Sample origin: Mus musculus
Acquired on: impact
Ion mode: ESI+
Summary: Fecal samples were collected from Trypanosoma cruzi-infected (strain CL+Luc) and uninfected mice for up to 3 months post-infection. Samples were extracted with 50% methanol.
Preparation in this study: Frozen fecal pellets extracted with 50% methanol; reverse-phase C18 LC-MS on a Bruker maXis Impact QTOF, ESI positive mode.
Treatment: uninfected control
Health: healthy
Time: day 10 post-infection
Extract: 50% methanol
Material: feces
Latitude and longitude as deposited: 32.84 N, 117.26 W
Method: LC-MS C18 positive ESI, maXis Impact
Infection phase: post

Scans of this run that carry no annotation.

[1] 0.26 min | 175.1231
70.071 = 100
130.102 = 24
116.075 = 11
158.097 = 7
113.076 = 6
175.122 = 5
72.087 = 5
84.086 = 4
71.057 = 3
112.091 = 3

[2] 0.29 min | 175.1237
70.072 = 100
130.102 = 21
116.075 = 15
98.064 = 6
158.097 = 5
175.124 = 5
71.076 = 5
72.088 = 3
113.078 = 2

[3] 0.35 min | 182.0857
91.060 = 100
136.081 = 66
119.054 = 64
123.049 = 48
95.054 = 42
107.055 = 17
105.050 = 15
147.049 = 7
149.035 = 6
120.057 = 6

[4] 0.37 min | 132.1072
86.103 = 100
84.088 = 25
69.076 = 22
70.072 = 11
87.106 = 9
84.967 = 8
88.997 = 4

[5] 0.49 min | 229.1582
229.159 = 100
142.091 = 86
100.081 = 37
84.088 = 22
110.077 = 19
116.076 = 19
227.144 = 19
70.071 = 17
86.103 = 15
143.095 = 13

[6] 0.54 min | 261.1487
86.102 = 100
132.107 = 79
84.086 = 26
130.055 = 24
195.118 = 13
84.050 = 9
213.128 = 8
130.091 = 6
170.086 = 6
129.106 = 5

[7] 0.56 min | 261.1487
86.102 = 100
132.107 = 89
84.087 = 38
130.055 = 32
84.051 = 16
130.090 = 14
195.119 = 13
147.082 = 8
213.129 = 8
254.058 = 8

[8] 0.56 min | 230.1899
100.081 = 100
142.091 = 82
86.102 = 28
84.086 = 18
116.076 = 18
70.070 = 17
110.077 = 17
196.063 = 14
130.093 = 11
96.087 = 10

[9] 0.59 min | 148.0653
84.050 = 100
84.087 = 88
105.009 = 17
86.998 = 11
100.119 = 8
91.060 = 7
72.088 = 7
85.054 = 7
96.992 = 5
102.058 = 5

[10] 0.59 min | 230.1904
142.091 = 100
100.081 = 62
70.072 = 25
86.102 = 23
84.087 = 23
130.092 = 22
110.075 = 22
196.064 = 21
96.085 = 15
72.088 = 11

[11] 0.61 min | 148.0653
84.051 = 100
84.086 = 70
86.998 = 10
85.092 = 7
118.042 = 7
85.051 = 7
91.060 = 7
85.036 = 7
105.008 = 6
130.091 = 6

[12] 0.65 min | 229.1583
142.092 = 100
229.158 = 94
70.072 = 23
86.102 = 21
84.086 = 20
110.077 = 19
100.081 = 15
130.092 = 14
116.075 = 11
147.119 = 8

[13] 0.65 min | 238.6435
136.080 = 100
84.087 = 46
130.090 = 27
91.060 = 25
86.102 = 24
119.054 = 24
123.050 = 22
146.064 = 22
165.058 = 19
147.117 = 16

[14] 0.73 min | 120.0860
103.060 = 100
105.050 = 79
91.060 = 53
77.045 = 40
95.055 = 32
120.085 = 22
118.068 = 12
104.062 = 11
93.075 = 7
106.054 = 6

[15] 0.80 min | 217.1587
72.087 = 100
116.075 = 39
84.088 = 22
70.072 = 22
110.077 = 16
130.090 = 14
84.968 = 9
202.101 = 9
86.103 = 7
147.116 = 7

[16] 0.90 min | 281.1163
120.086 = 100
103.060 = 13
121.090 = 12
136.080 = 12
235.183 = 11
110.076 = 9
104.059 = 7
84.086 = 7
84.050 = 6
165.060 = 5

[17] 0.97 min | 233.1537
86.102 = 100
74.067 = 73
120.085 = 39
216.943 = 33
198.937 = 24
110.076 = 21
132.107 = 21
84.088 = 18
84.051 = 16
169.138 = 13

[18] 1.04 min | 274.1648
234.955 = 100
216.946 = 35
252.964 = 29
198.934 = 16
84.088 = 13
86.102 = 11
84.052 = 11
158.096 = 10
127.092 = 10
70.072 = 10

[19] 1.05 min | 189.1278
86.102 = 100
132.107 = 27
84.086 = 18
176.985 = 8
84.050 = 7
130.091 = 6
158.974 = 6
146.063 = 5
128.055 = 5
84.967 = 5

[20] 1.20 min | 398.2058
110.077 = 100
194.095 = 17
239.117 = 17
136.079 = 13
267.111 = 13
182.086 = 12
189.091 = 9
147.064 = 9
221.108 = 8
129.072 = 7

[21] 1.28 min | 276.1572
234.956 = 100
252.965 = 22
216.944 = 14
198.934 = 13
236.952 = 9
136.080 = 9
120.086 = 6
132.107 = 6
253.968 = 5
143.122 = 5

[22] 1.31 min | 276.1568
234.956 = 100
216.945 = 21
252.965 = 19
198.934 = 18
136.082 = 10
86.103 = 10
236.956 = 9
235.956 = 9
132.106 = 8
84.087 = 7

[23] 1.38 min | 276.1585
234.956 = 100
136.081 = 33
252.968 = 24
132.107 = 21
86.102 = 21
216.945 = 16
143.123 = 14
198.934 = 14
235.956 = 10
117.072 = 9

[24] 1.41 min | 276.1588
234.955 = 100
252.964 = 28
132.107 = 27
136.081 = 24
216.946 = 22
198.934 = 21
86.101 = 16
143.123 = 12
236.953 = 8
235.956 = 7

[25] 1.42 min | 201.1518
176.985 = 100
158.974 = 41
174.990 = 27
194.995 = 24
86.102 = 21
175.124 = 20
156.979 = 17
184.971 = 16
140.964 = 16
70.072 = 13

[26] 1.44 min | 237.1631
234.954 = 100
107.055 = 78
216.944 = 27
198.935 = 18
220.137 = 15
84.087 = 15
147.120 = 13
183.916 = 13
130.091 = 13
72.089 = 12

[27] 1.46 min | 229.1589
70.072 = 100
86.103 = 38
84.087 = 21
191.946 = 9
156.978 = 9
132.085 = 8
110.078 = 7
174.989 = 7
200.949 = 7
203.942 = 6

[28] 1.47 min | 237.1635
234.955 = 100
107.055 = 72
216.946 = 22
220.138 = 21
198.934 = 16
203.941 = 15
169.938 = 14
183.914 = 13
120.086 = 13
130.091 = 12

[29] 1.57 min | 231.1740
86.102 = 100
70.071 = 30
69.076 = 10
84.086 = 7
216.948 = 6
129.105 = 5
132.086 = 5
72.087 = 5
71.076 = 4
198.934 = 4

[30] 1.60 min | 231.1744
86.102 = 100
70.071 = 27
69.077 = 13
110.077 = 9
216.941 = 9
74.067 = 8
84.966 = 8
84.087 = 7
130.070 = 7
129.109 = 6

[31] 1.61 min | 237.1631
234.955 = 100
107.054 = 40
216.946 = 22
198.936 = 17
84.088 = 15
120.087 = 14
110.075 = 12
183.918 = 10
203.943 = 9
201.926 = 7

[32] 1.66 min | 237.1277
234.956 = 100
120.086 = 61
107.054 = 19
198.931 = 13
216.943 = 13
169.934 = 12
110.078 = 12
147.116 = 12
166.091 = 11
203.943 = 10

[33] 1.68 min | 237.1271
234.955 = 100
120.085 = 79
216.945 = 26
198.933 = 18
166.090 = 15
107.053 = 15
183.916 = 14
110.076 = 13
130.069 = 12
168.928 = 11

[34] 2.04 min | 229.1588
116.076 = 100
86.102 = 56
70.072 = 25
110.077 = 15
117.078 = 7
175.991 = 6
121.032 = 6
200.954 = 6
69.078 = 5
186.971 = 5

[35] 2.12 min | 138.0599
138.060 = 100
96.050 = 44
78.040 = 35
79.047 = 32
124.044 = 14
108.047 = 13
124.978 = 8
121.049 = 6
91.059 = 5
133.986 = 4

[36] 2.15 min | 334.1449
159.097 = 100
144.085 = 49
170.064 = 32
86.102 = 28
132.085 = 27
84.050 = 21
187.110 = 18
130.072 = 14
142.093 = 13
317.113 = 11

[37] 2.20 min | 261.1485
84.051 = 100
86.102 = 79
198.117 = 40
159.096 = 28
132.108 = 26
142.055 = 26
130.055 = 25
234.956 = 25
244.123 = 17
144.085 = 16

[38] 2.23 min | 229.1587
116.076 = 100
86.102 = 74
70.072 = 29
110.077 = 7
69.076 = 6
72.087 = 5
87.106 = 5
118.950 = 4
117.080 = 4
130.091 = 3

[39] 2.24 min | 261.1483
84.051 = 100
86.103 = 85
132.107 = 45
130.056 = 42
142.056 = 41
198.117 = 37
159.098 = 30
234.954 = 22
144.085 = 17
244.941 = 16

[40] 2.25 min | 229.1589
116.076 = 100
86.103 = 87
70.072 = 37
72.088 = 9
110.078 = 7
84.087 = 7
117.079 = 4
69.078 = 4
147.118 = 4
84.052 = 4

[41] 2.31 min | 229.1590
116.076 = 100
86.102 = 64
72.087 = 44
70.072 = 32
110.077 = 6
132.109 = 5
130.091 = 5
117.077 = 4
87.105 = 3
84.087 = 3

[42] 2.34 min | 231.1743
116.076 = 100
72.088 = 71
86.103 = 51
70.072 = 26
117.079 = 10
84.087 = 6
132.108 = 6
69.077 = 5
87.106 = 4
110.077 = 4

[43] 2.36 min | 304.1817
85.034 = 100
125.065 = 89
304.180 = 66
145.102 = 58
110.076 = 51
227.093 = 38
143.074 = 37
156.081 = 36
86.102 = 35
132.108 = 31

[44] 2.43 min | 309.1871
137.112 = 100
264.211 = 69
110.077 = 43
221.169 = 38
156.081 = 31
266.190 = 30
262.196 = 16
265.215 = 15
158.106 = 13
72.088 = 13

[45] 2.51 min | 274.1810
234.955 = 100
252.966 = 23
129.108 = 20
198.935 = 19
216.945 = 19
132.085 = 16
110.078 = 15
84.086 = 14
159.097 = 13
170.064 = 13

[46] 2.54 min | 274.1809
234.955 = 100
252.967 = 32
84.087 = 24
198.933 = 21
216.947 = 21
72.088 = 20
136.081 = 18
86.102 = 18
130.090 = 16
256.192 = 16

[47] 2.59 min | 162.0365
116.055 = 100
144.049 = 87
134.065 = 47
89.045 = 35
117.058 = 19
107.055 = 17
145.055 = 16
146.066 = 11
133.057 = 11
148.044 = 9

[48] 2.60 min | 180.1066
120.086 = 100
103.060 = 45
121.070 = 11
104.054 = 11
174.990 = 9
160.045 = 8
132.048 = 7
156.980 = 6
176.988 = 6
91.060 = 6

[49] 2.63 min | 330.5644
162.060 = 100
282.032 = 39
264.022 = 20
256.053 = 13
238.043 = 13
220.032 = 10
163.063 = 10
210.048 = 9
246.012 = 8
202.022 = 8

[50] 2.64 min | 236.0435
162.059 = 100
144.049 = 15
210.048 = 15
220.033 = 15
134.065 = 14
161.052 = 12
116.053 = 8
163.063 = 8
133.056 = 8
120.085 = 7

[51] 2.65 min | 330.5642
162.060 = 100
282.032 = 40
264.022 = 19
238.042 = 14
256.053 = 11
220.032 = 10
163.063 = 10
246.011 = 9
202.022 = 9
210.048 = 8

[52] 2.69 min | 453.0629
282.032 = 100
264.021 = 52
162.060 = 23
246.012 = 19
256.053 = 16
283.036 = 14
300.044 = 14
238.043 = 14
202.022 = 12
453.062 = 11

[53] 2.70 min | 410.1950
162.060 = 100
136.081 = 74
182.086 = 54
201.127 = 44
293.116 = 42
120.086 = 42
102.061 = 40
247.113 = 31
166.092 = 30
217.087 = 28

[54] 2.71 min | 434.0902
230.047 = 100
162.060 = 62
282.032 = 34
264.021 = 15
208.065 = 14
190.055 = 11
163.063 = 7
246.011 = 7
191.074 = 5
300.044 = 4

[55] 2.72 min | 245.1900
162.060 = 100
86.102 = 44
210.048 = 23
238.043 = 21
144.049 = 19
220.033 = 17
202.022 = 15
228.058 = 14
192.038 = 13
236.027 = 10

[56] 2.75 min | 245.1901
86.103 = 100
162.060 = 45
210.048 = 12
238.043 = 11
120.085 = 10
220.033 = 10
144.049 = 9
202.021 = 8
84.087 = 8
69.077 = 8

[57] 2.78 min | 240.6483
120.087 = 100
84.087 = 27
103.059 = 24
110.077 = 23
130.092 = 17
86.102 = 16
156.083 = 15
70.074 = 14
159.117 = 14
162.059 = 12

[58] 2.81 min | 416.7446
229.159 = 100
86.103 = 30
162.060 = 25
70.071 = 19
136.079 = 16
129.107 = 15
161.097 = 15
201.128 = 15
116.076 = 14
159.082 = 14

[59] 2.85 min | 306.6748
110.077 = 100
86.102 = 38
221.107 = 35
267.113 = 34
176.086 = 28
249.103 = 22
129.107 = 16
239.119 = 16
194.096 = 14
120.086 = 13

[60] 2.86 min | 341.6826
110.076 = 100
86.102 = 25
324.133 = 18
306.123 = 15
253.097 = 9
267.112 = 8
221.108 = 8
207.093 = 7
252.114 = 7
111.079 = 7

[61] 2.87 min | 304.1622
110.076 = 100
86.102 = 64
221.108 = 31
157.140 = 27
176.085 = 25
120.087 = 24
267.111 = 24
84.087 = 23
70.072 = 16
129.107 = 15

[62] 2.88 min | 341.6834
110.077 = 100
86.103 = 26
324.133 = 15
306.124 = 13
253.098 = 8
221.107 = 7
111.079 = 7
267.112 = 7
207.092 = 7
249.103 = 6

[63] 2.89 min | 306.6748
110.077 = 100
86.102 = 50
70.072 = 37
112.092 = 35
175.122 = 29
221.107 = 28
176.087 = 24
264.211 = 22
156.082 = 20
267.113 = 19

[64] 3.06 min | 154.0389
129.062 = 100
128.055 = 66
146.065 = 47
132.051 = 35
130.070 = 25
145.057 = 14
144.050 = 10
104.052 = 7
133.055 = 7
117.063 = 6

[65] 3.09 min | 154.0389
129.062 = 100
128.055 = 60
132.049 = 56
146.065 = 46
130.070 = 34
102.052 = 19
145.056 = 13
144.051 = 9
133.058 = 9
105.048 = 9

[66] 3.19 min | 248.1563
225.095 = 100
155.123 = 60
112.117 = 22
210.072 = 16
226.098 = 15
107.055 = 15
84.087 = 13
131.054 = 10
113.076 = 10
91.061 = 9

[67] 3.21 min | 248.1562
225.095 = 100
155.123 = 59
112.117 = 24
210.072 = 18
84.087 = 15
226.098 = 14
107.055 = 13
113.076 = 13
131.054 = 12
120.062 = 10

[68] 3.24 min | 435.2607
215.142 = 100
86.102 = 98
120.086 = 67
227.108 = 63
185.168 = 55
199.112 = 53
204.139 = 37
129.108 = 35
70.071 = 31
147.118 = 30

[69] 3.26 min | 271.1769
107.055 = 100
155.122 = 46
150.072 = 45
191.075 = 39
112.117 = 34
165.096 = 20
121.070 = 18
163.080 = 17
84.087 = 16
223.031 = 15

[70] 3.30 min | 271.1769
107.055 = 100
155.123 = 54
150.073 = 53
191.074 = 49
112.117 = 39
120.086 = 23
163.079 = 21
165.095 = 20
135.049 = 17
84.087 = 17

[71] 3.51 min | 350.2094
86.102 = 100
120.087 = 55
157.139 = 51
317.057 = 30
136.081 = 28
201.126 = 27
110.078 = 26
202.112 = 25
130.070 = 24
147.120 = 20

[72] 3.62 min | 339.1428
120.086 = 100
172.032 = 43
86.103 = 41
121.089 = 41
245.109 = 35
110.078 = 33
136.082 = 28
116.075 = 26
190.043 = 26
254.116 = 23

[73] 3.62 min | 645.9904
244.134 = 100
229.158 = 36
185.170 = 33
147.082 = 27
86.102 = 25
215.143 = 17
187.149 = 16
169.137 = 14
245.136 = 14
70.072 = 13

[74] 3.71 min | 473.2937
187.149 = 100
120.086 = 45
116.075 = 37
263.142 = 34
215.143 = 33
86.103 = 13
229.158 = 13
206.121 = 11
236.132 = 8
143.123 = 5

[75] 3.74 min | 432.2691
228.068 = 100
136.081 = 21
86.103 = 15
273.126 = 14
159.096 = 12
229.070 = 11
279.102 = 9
187.112 = 8
147.117 = 7
129.108 = 6

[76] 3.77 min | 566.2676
130.070 = 100
159.097 = 98
235.124 = 46
331.154 = 32
233.153 = 29
110.077 = 27
234.139 = 19
212.107 = 17
86.102 = 15
160.100 = 13

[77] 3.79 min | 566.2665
159.097 = 100
130.070 = 91
235.122 = 40
86.102 = 32
233.154 = 28
234.139 = 26
272.178 = 26
331.156 = 26
110.076 = 25
120.085 = 22

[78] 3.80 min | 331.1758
331.176 = 100
259.156 = 87
269.194 = 13
287.204 = 7
260.158 = 6
171.120 = 6
211.154 = 6
110.078 = 5
155.090 = 5
259.207 = 5

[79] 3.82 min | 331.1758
331.177 = 100
259.155 = 98
269.195 = 14
260.159 = 13
120.085 = 11
86.104 = 9
251.182 = 7
110.076 = 7
137.066 = 6
133.107 = 6

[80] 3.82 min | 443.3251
86.102 = 100
136.081 = 96
159.097 = 89
120.086 = 86
173.133 = 75
185.169 = 72
206.122 = 51
213.165 = 41
130.071 = 34
231.176 = 31

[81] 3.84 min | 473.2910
200.144 = 100
86.103 = 64
229.158 = 46
201.127 = 32
120.086 = 31
187.148 = 29
263.142 = 28
155.123 = 26
215.143 = 22
228.139 = 20

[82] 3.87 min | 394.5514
234.152 = 100
86.102 = 39
159.096 = 32
120.086 = 29
110.077 = 20
192.141 = 15
176.113 = 14
216.141 = 12
201.127 = 11
199.184 = 11

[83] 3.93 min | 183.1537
72.087 = 100
176.987 = 12
158.973 = 11
174.989 = 9
128.066 = 7
142.990 = 5
138.971 = 5
113.968 = 5
97.971 = 4

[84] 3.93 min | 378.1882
159.097 = 100
170.065 = 81
110.076 = 60
132.085 = 45
120.085 = 32
130.070 = 31
303.181 = 27
304.184 = 20
376.203 = 18
252.114 = 16

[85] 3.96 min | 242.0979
137.064 = 100
197.016 = 43
179.007 = 33
160.996 = 20
215.026 = 19
122.041 = 15
229.090 = 12
138.068 = 9
94.047 = 7
198.021 = 7

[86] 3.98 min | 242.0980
137.065 = 100
197.016 = 43
179.007 = 40
160.996 = 27
122.041 = 19
215.027 = 15
229.090 = 11
138.068 = 9
94.046 = 8
187.079 = 7

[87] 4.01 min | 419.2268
347.207 = 100
419.228 = 84
348.211 = 16
159.097 = 11
120.087 = 6
170.066 = 4
137.065 = 4
258.165 = 4
110.076 = 4
167.074 = 4

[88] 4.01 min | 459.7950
86.102 = 100
185.169 = 94
199.186 = 55
213.165 = 44
229.157 = 35
110.077 = 32
245.191 = 32
227.181 = 28
252.113 = 20
351.184 = 16

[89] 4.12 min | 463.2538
463.254 = 100
391.232 = 84
156.081 = 30
110.077 = 23
392.237 = 23
120.086 = 22
86.102 = 12
344.176 = 12
150.063 = 10
233.169 = 9

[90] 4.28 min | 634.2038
536.236 = 100
537.240 = 35
345.148 = 14
554.248 = 10
538.240 = 10
534.220 = 10
535.225 = 4
518.226 = 3
522.247 = 3
555.256 = 3

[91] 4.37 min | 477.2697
477.269 = 100
405.249 = 80
351.188 = 19
406.253 = 17
369.197 = 14
451.171 = 6
352.190 = 6
433.159 = 5
247.089 = 5
333.176 = 5

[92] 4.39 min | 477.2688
477.269 = 100
405.249 = 67
351.189 = 23
406.253 = 21
369.199 = 15
333.177 = 9
462.269 = 8
126.027 = 7
247.091 = 7
475.269 = 7

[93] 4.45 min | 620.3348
520.272 = 100
502.261 = 99
206.122 = 93
484.250 = 93
148.009 = 80
454.273 = 67
466.236 = 64
277.194 = 62
395.257 = 55
472.284 = 44

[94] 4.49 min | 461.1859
461.185 = 100
130.055 = 57
148.065 = 52
84.050 = 19
137.065 = 19
364.145 = 19
120.086 = 14
304.196 = 14
384.152 = 13
459.279 = 12

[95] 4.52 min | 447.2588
447.259 = 100
375.237 = 99
376.243 = 17
110.076 = 9
351.185 = 8
369.197 = 7
134.031 = 7
136.067 = 6
137.065 = 6
445.257 = 5

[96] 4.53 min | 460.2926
130.055 = 100
148.065 = 72
84.051 = 48
120.086 = 41
137.064 = 24
102.060 = 23
167.075 = 16
384.155 = 16
277.219 = 15
147.122 = 14

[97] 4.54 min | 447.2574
375.237 = 100
447.258 = 86
376.241 = 21
351.188 = 6
110.077 = 5
445.259 = 4
369.197 = 4
156.080 = 3
377.240 = 3
136.067 = 3

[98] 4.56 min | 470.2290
345.147 = 100
346.153 = 26
468.308 = 22
110.077 = 18
156.082 = 17
347.160 = 13
349.170 = 10
369.203 = 9
367.184 = 9
351.186 = 9

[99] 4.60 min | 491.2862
491.286 = 100
419.264 = 84
420.267 = 20
369.198 = 13
351.187 = 13
233.168 = 7
120.086 = 6
333.180 = 5
489.319 = 5
261.164 = 4

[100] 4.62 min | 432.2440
229.059 = 100
228.052 = 98
162.118 = 19
414.232 = 19
165.097 = 18
230.067 = 16
240.107 = 14
137.065 = 13
244.107 = 12
146.031 = 12

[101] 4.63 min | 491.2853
491.285 = 100
419.264 = 69
420.269 = 18
369.200 = 11
351.190 = 10
233.168 = 9
367.134 = 8
86.103 = 4
368.137 = 4
116.075 = 3

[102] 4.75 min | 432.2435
385.193 = 100
403.205 = 81
216.110 = 58
367.182 = 34
162.118 = 28
386.197 = 21
429.273 = 19
146.032 = 17
293.215 = 16
414.233 = 16

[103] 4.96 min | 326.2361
324.236 = 100
86.102 = 40
133.106 = 33
135.122 = 26
132.108 = 21
159.122 = 19
149.137 = 16
93.075 = 13
151.117 = 11
177.131 = 11

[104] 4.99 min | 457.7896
389.253 = 100
355.267 = 24
149.101 = 17
431.266 = 17
447.244 = 17
429.234 = 10
159.120 = 8
353.201 = 8
371.214 = 8
351.188 = 7

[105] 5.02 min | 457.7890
389.254 = 100
355.265 = 29
149.102 = 28
455.263 = 22
159.121 = 19
351.185 = 19
447.247 = 18
363.220 = 17
431.268 = 15
247.089 = 15

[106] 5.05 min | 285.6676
224.128 = 100
215.124 = 68
206.118 = 40
233.134 = 25
159.121 = 16
200.118 = 14
187.109 = 13
197.112 = 11
161.137 = 11
271.124 = 11

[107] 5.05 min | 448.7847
447.245 = 100
355.264 = 70
445.228 = 57
429.232 = 55
411.222 = 28
159.121 = 27
446.233 = 25
356.269 = 24
427.219 = 20
373.274 = 15

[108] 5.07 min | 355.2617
355.256 = 100
145.106 = 51
159.121 = 44
143.090 = 43
185.137 = 40
157.106 = 36
209.137 = 34
199.152 = 33
183.122 = 33
245.159 = 33

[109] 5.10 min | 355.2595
353.241 = 100
145.106 = 92
143.091 = 91
245.158 = 85
159.123 = 83
324.294 = 83
185.138 = 77
183.122 = 73
199.152 = 62
161.137 = 61

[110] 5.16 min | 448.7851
447.245 = 100
429.234 = 33
355.266 = 24
159.122 = 10
430.236 = 10
446.281 = 8
411.225 = 8
161.137 = 8
373.280 = 7
356.268 = 7

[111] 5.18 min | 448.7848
447.244 = 100
429.234 = 34
355.267 = 26
411.224 = 11
430.234 = 10
159.121 = 10
356.271 = 9
446.280 = 9
133.106 = 8
147.121 = 8

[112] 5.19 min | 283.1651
224.129 = 100
215.124 = 83
206.118 = 50
233.134 = 34
197.114 = 20
145.106 = 18
159.122 = 17
105.075 = 15
95.091 = 14
119.091 = 13

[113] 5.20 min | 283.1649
224.130 = 100
215.124 = 71
206.119 = 52
233.135 = 28
159.122 = 24
95.091 = 20
200.118 = 16
107.091 = 15
105.074 = 15
196.114 = 14

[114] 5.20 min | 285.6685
224.129 = 100
215.124 = 74
206.119 = 42
233.134 = 31
159.122 = 15
196.100 = 14
95.091 = 14
105.075 = 11
197.113 = 11
200.118 = 10

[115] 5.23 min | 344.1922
239.151 = 100
222.189 = 39
155.148 = 17
187.044 = 15
240.154 = 9
133.105 = 9
284.170 = 7
223.192 = 7
344.193 = 6
119.090 = 6

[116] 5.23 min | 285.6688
224.129 = 100
215.124 = 88
206.119 = 45
233.135 = 24
159.122 = 19
95.091 = 15
200.118 = 14
196.098 = 13
197.113 = 13
203.105 = 12

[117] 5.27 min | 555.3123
555.312 = 100
130.055 = 19
189.168 = 18
144.107 = 14
85.035 = 11
333.211 = 11
133.107 = 7
553.292 = 6
122.034 = 6
119.091 = 6

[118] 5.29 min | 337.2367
335.193 = 100
123.048 = 25
317.187 = 21
110.981 = 10
303.198 = 9
163.081 = 9
149.066 = 7
203.112 = 7
177.057 = 7
128.992 = 6
